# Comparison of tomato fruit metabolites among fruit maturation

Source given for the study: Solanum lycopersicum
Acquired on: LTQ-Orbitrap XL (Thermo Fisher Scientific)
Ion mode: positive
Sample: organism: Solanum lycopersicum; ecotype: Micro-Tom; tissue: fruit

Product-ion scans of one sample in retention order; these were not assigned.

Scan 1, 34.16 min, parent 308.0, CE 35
Peak m/z  rel_int
265.7  29
279.8  6
307.7  1000

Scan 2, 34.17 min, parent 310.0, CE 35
Peak m/z  rel_int
267.7  30
281.7  7
309.7  1000

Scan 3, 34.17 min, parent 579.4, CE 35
Peak m/z  rel_int
272.9  214
417.0  1000
543.0  23
561.0  34

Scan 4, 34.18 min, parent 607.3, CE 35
Peak m/z  rel_int
394.9  5
396.1  7
607.1  1000

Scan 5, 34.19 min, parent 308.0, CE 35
Peak m/z  rel_int
265.7  30
279.8  6
307.8  1000

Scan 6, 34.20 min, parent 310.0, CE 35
Peak m/z  rel_int
267.7  26
281.8  6
309.7  1000

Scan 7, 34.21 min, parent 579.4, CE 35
Peak m/z  rel_int
272.9  212
417.0  1000
561.0  35
579.0  304

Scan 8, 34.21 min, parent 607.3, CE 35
Peak m/z  rel_int
396.1  7
607.0  1000

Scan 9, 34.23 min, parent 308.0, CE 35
Peak m/z  rel_int
265.7  28
279.8  5
307.7  1000

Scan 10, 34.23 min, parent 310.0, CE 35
Peak m/z  rel_int
267.7  27
309.7  1000

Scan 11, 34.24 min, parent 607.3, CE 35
Peak m/z  rel_int
394.9  6
396.0  12
607.0  1000

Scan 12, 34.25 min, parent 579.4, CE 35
Peak m/z  rel_int
272.9  235
417.0  1000
543.0  22
561.0  47
579.1  409
